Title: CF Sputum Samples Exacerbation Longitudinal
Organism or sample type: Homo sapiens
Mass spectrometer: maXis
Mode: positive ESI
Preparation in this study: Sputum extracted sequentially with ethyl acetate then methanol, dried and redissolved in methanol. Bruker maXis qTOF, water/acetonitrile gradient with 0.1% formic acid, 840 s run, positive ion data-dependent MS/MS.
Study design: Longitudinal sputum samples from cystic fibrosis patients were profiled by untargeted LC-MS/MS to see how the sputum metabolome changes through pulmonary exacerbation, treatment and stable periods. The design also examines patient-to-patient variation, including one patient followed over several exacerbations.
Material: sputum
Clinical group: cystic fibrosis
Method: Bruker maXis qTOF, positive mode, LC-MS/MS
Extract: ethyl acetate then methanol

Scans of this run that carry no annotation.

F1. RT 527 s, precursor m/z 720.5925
strong (>30%): 184.0752 577.5177
medium (5-30%): 95.0866 151.1500 186.0842 337.2906 343.1714 375.1976 381.3022 395.3173 576.4994 578.5229 665.6653 666.4877

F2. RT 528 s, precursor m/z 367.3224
strong (>30%): 181.0902 184.0752 190.0937 286.2932 291.9002
medium (5-30%): 229.9608

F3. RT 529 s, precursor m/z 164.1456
strong (>30%): 106.0681 117.0718 120.0788 121.0872 134.0958 135.1041 136.1089 148.0873
medium (5-30%): 93.0656 119.0743 122.0921 148.1131 149.1169 150.1265

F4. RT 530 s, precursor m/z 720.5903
strong (>30%): 184.0767
medium (5-30%): 158.9676 226.9538 242.9388 321.2180 466.2899 542.4891 575.5069 576.5063 577.5260 578.5306 666.4986 668.4976 720.5984

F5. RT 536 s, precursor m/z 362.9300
strong (>30%): 149.0215 158.9647 226.9557 236.1282 264.2729 282.8821 300.8837 341.2459 361.1983

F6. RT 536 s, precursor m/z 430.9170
strong (>30%): 158.9648
medium (5-30%): 123.0420 226.9444 228.9569 244.1340 258.0049 278.8962 311.2938 311.3232 321.2145 331.2180 339.2159 362.8720 372.2543

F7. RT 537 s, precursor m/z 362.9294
strong (>30%): 123.1149 138.0950 151.0472 165.0908 225.1454 226.9539 303.1977 346.2419 361.1756
medium (5-30%): 158.9665

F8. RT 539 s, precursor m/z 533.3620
strong (>30%): 138.0546 168.0655 204.0891 262.9265 467.2358 495.3095 520.5126
medium (5-30%): 184.0860 264.2726 300.8837 329.2648 371.2681 496.8446 521.5256

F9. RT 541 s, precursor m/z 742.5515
strong (>30%): 184.0752 601.5276 602.5298 603.5421 703.4705
medium (5-30%): 146.9804 164.0097 337.2815 564.7800 604.5610 605.4872 605.5544 683.5198 704.4871

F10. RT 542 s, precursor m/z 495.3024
strong (>30%): 495.3032
medium (5-30%): 123.0420 139.1119 158.9644 226.9565 242.9228 249.1033 272.3016 288.9292 297.1326 314.9144 343.8723 419.2650 493.3170

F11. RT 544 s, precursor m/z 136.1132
strong (>30%): 106.0675 120.0809 121.0884 136.1153
medium (5-30%): 93.0694 107.0893 119.0729 122.0912 122.1077 134.1002

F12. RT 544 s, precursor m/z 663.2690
strong (>30%): 565.2538 621.3162
medium (5-30%): 223.0560 336.1840 353.2129 509.1973 510.1870 566.2563 583.2866 622.3217 640.8032 643.2945 661.2828 663.2603

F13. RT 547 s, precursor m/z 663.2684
strong (>30%): 153.0571 158.9582 223.1550 305.1136 305.9137 321.1467 325.2757 335.1789 391.9413 510.3770 621.3154 643.3169 659.2776 660.2657

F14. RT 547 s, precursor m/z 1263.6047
strong (>30%): 643.2983 644.2958
medium (5-30%): 360.3213 364.2609 368.1379 574.8960 643.5518 644.9056 645.4263 647.2983 755.5443 782.5482 823.5347 1263.6010

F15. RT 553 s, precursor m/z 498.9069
strong (>30%): 158.9648 160.9694 176.9787 226.9526 227.9552 304.8529 322.8642 370.8349 398.2350 437.3080
medium (5-30%): 198.1429 324.3503 362.8606 483.3147

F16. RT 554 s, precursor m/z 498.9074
strong (>30%): 140.9618 158.9651 181.0956 197.0853 226.9515 267.1245 322.8645
medium (5-30%): 116.0555 322.9074 339.1206 413.3163 454.3471 459.2515 497.3593

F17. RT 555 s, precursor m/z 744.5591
strong (>30%): 184.0758 603.5403
medium (5-30%): 120.9645 145.9982 164.0097 185.0771 386.2433 601.5245 604.5435 605.4998 605.5477 684.5093 703.4704 704.4737

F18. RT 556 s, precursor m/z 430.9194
strong (>30%): 158.9641 226.7788 226.9557 275.1597 312.3028 322.8645 397.0683 403.2829 429.3464
medium (5-30%): 300.9010 345.2761 362.2392 370.0918 429.2177

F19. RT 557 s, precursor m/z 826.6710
strong (>30%): 184.0752
medium (5-30%): 226.9513 309.9684 438.5053 440.5178 559.8546 656.9648 702.7426 750.5417 756.5764 768.5097 769.4805 823.5573 826.6740

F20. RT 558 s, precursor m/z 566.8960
strong (>30%): 226.9522
medium (5-30%): 104.1072 124.9968 129.0521 141.0150 155.1844 158.9653 175.0907 278.9128 348.9209 390.8518 487.8494 518.2302 553.2720

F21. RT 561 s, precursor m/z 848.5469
strong (>30%): 184.0772 780.5562 781.5649 782.5711
medium (5-30%): 123.0420 226.9579 437.8951 450.1824 726.5555 779.5541 780.6494 783.5618 787.5603 846.6391

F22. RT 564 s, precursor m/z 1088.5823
strong (>30%): 884.6225 885.6057 886.6277 906.5954 907.5943
medium (5-30%): 542.9145 616.4537 624.5046 725.5679 759.5759 768.6201 780.5453 952.6015 1086.7325

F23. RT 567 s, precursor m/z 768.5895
strong (>30%): 184.0752
medium (5-30%): 120.9625 146.9845 163.1497 163.9921 226.9565 362.9312 514.4608 627.5359 638.4566 697.5360 699.5475 711.5175 766.5366

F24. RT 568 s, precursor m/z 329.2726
strong (>30%): 123.0420 184.0719 185.0729 194.9399 233.0920 237.2365 264.2675 288.3240 327.2305
medium (5-30%): 236.2482 248.0052 260.9446 289.1627 327.1664

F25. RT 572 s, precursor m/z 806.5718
strong (>30%): 146.9821 184.0758 747.4977 806.5759
medium (5-30%): 163.1253 362.9243 413.2879 453.5316 522.5995 620.3041 697.5196 745.4873 780.5769 803.6700

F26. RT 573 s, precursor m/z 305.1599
strong (>30%): 92.0527 133.0849 144.9846 212.2429 305.1594
medium (5-30%): 91.0510 145.9904

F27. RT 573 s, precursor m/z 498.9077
strong (>30%): 158.9675 159.9710 226.9534 254.9261 300.8914 322.8666 382.8848 423.1535 429.1806 429.3002 480.8153
medium (5-30%): 261.1343 438.8451 497.2617

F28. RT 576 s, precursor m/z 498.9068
strong (>30%): 158.9654 226.9554 294.9479
medium (5-30%): 90.9780 107.0831 140.9654 240.9200 247.2316 282.3200 349.8918 371.3103 441.2833 455.3106 496.8313

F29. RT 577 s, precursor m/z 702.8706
strong (>30%): 184.0748 226.9547 362.9306
medium (5-30%): 158.9665 167.1405 185.0748 279.2676 283.1198 294.9300 337.2787 338.2782 339.2931 364.2623 563.4987

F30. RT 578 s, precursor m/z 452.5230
strong (>30%): 452.5231
medium (5-30%): 119.0808 134.0717 151.0350 158.9657 160.9862 171.0118 228.2708 229.2762 242.2881 263.1547 337.1700 433.3964 434.4452

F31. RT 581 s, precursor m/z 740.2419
strong (>30%): 90.9770 121.1135 184.0747 226.9553 383.2939 434.9016 577.5426 601.5131 602.8081 603.5425 699.2178 700.2156 701.2216 738.5555

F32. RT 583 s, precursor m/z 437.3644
strong (>30%): 150.9788 222.9083 291.2274 302.8893 322.8716 323.8701 349.2518 351.2184 393.2545 422.8260 437.3663
medium (5-30%): 178.0420 395.1630

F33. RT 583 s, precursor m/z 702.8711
strong (>30%): 184.0760 226.9533 337.2744 339.2908 364.2614
medium (5-30%): 109.1023 121.0990 185.0800 263.2419 279.2700 294.9397 338.2826 340.3007 362.9247

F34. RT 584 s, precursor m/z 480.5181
strong (>30%): 480.5161
medium (5-30%): 146.9780 162.9373 191.0636 222.1542 228.2408 230.9345 280.9140 284.2998 286.8794 405.8208 438.2700 442.3123 476.9088

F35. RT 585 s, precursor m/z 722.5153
strong (>30%): 164.0102 540.4767 585.5301 679.4714 680.4731 681.4866 722.5073
medium (5-30%): 120.9640 226.9503 361.2802 559.5104 583.5225 666.4899 682.5003

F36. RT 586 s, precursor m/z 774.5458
strong (>30%): 184.0746
medium (5-30%): 164.0084 226.9557 361.2785 362.9330 387.2990 388.2984 463.2168 730.4884 731.5028 771.5160 772.5311 772.6168 774.5483

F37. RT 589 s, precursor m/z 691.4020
strong (>30%): 691.4030
medium (5-30%): 125.1348 184.0762 226.9529 270.9798 271.9832 275.1927 330.8883 387.3411 390.8428 490.8387 587.5675 604.7936 623.4308

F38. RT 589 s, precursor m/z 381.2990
strong (>30%): 165.0373 186.1901 244.9245 245.1332 261.1343 315.2027 316.2190 323.1649 340.3583 341.3562 342.2245
medium (5-30%): 110.9606 315.6919 342.3534

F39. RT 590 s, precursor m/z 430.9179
strong (>30%): 158.9643 226.9539
medium (5-30%): 90.9774 127.0747 156.9297 159.9635 161.1007 226.9803 252.8838 285.0755 311.2943 312.3099 315.9359 429.3306

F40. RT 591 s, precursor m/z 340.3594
strong (>30%): 102.0968 136.0167 183.0694 299.3150 340.3572
medium (5-30%): 158.1537 184.0779 236.2449 265.0241 274.1010

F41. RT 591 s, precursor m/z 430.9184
strong (>30%): 158.9654 226.9543 311.2969
medium (5-30%): 138.0623 159.9645 189.1400 225.0797 235.1292 293.1324 331.2251 360.3137 371.2796 397.2428 429.3249

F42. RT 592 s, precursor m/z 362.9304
strong (>30%): 90.9713 150.1241 158.9652 166.0693 198.1877 222.0445 285.1225 361.2664
medium (5-30%): 226.9500 305.1414
weak (<5%): 176.2223

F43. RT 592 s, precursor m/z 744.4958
strong (>30%): 184.0757 200.9497 336.9274 601.5144 603.5432 705.4865 741.5035 744.4982
medium (5-30%): 95.0827 111.1199 167.9762 218.9680 340.3017 607.5174

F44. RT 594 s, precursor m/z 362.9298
strong (>30%): 158.9643 176.1061 197.0770 248.9181 332.2183
medium (5-30%): 67.9924 226.9498 230.0544

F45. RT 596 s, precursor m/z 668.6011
strong (>30%): 158.9650 466.8660 668.6020
medium (5-30%): 135.0066 145.9616 204.0895 226.9502 264.2665 270.9929 300.9217 431.8647 466.5303 467.5429 503.4139

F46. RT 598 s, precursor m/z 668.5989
strong (>30%): 467.5337 668.5956
medium (5-30%): 136.1142 138.0529 139.0626 158.9607 226.9494 243.9506 298.2899 330.9064 393.2229 466.5485 490.8431 552.7665

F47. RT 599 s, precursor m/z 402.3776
strong (>30%): 150.0930
medium (5-30%): 105.0662 129.9884 132.0802 133.0872 151.0986 197.9748 283.2705 311.2837 384.3739 385.1820 400.2432 400.4025 402.3731

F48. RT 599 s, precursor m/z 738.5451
strong (>30%): 169.1120 184.0747 187.1146 203.1851 226.9501 285.2334 361.2769 362.2792 378.2799 379.2911 480.8109 585.7646 607.3757 669.6021

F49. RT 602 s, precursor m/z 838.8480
strong (>30%): 566.8922 702.8639
medium (5-30%): 123.9466 158.9632 226.9472 362.9353 430.9206 431.9268 467.5394 635.8956 770.8631 835.6946 836.5949 836.6649

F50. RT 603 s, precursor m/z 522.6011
strong (>30%): 522.6003
medium (5-30%): 135.0089 150.1314 158.9657 162.9424 232.9097 250.1693 322.8689 330.8920 385.1723 432.4026 481.5356 518.3752 519.4088

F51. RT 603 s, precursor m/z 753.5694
strong (>30%): 158.9657 184.0716 307.2955 330.2712 359.2633 361.2767 362.2849 392.2909 611.5421 612.5464 613.5551 708.5145 723.5493 750.5477

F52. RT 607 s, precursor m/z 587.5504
strong (>30%): 587.5540
medium (5-30%): 144.0659 150.1281 155.1547 200.9571 318.1401 322.8681 383.8318 430.8479 488.1307 499.4743 535.3453 585.4179 585.8851

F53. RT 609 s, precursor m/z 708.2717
strong (>30%): 184.0739 226.9505 667.2382 669.2379
medium (5-30%): 216.9231 265.9612 281.2543 340.2997 341.3002 411.3239 466.5372 507.1379 668.2387 706.4987

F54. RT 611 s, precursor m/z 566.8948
strong (>30%): 158.9648 226.9536
medium (5-30%): 90.9750 129.9898 159.9662 196.1115 226.9917 227.9561 373.2264 390.2608 401.1874 510.5973 521.5928 564.3655

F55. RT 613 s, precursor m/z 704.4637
strong (>30%): 184.0745 226.9529 339.2913 704.4608
medium (5-30%): 158.9688 185.0802 265.2509 279.2703 337.2744 340.2992 362.9306 364.2622 561.5333 667.2421

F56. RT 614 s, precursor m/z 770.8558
strong (>30%): 184.0768 226.9538 362.9329
medium (5-30%): 150.1279 182.0261 227.9552 276.9520 295.9480 414.2758 430.9178 492.5598 498.9052 627.5385 629.5507

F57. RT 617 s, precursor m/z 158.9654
strong (>30%): 104.0507 134.0947 144.0874 145.0779 146.0846

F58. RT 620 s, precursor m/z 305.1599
strong (>30%): 91.0548 103.9492 305.1629
medium (5-30%): 212.2402 220.1299 247.1221 276.1642

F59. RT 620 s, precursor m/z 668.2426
strong (>30%): 200.9520 226.9517 244.9183 259.9169 314.2932 325.0783 336.9237 420.9048 463.1323 549.8040 580.7900 664.4182
medium (5-30%): 478.8753 666.5679

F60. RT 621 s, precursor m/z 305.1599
strong (>30%): 187.1255 212.2393 305.1612
medium (5-30%): 91.0529 103.9573 197.0211 213.8708 214.8878 239.1347 270.2235 303.1734
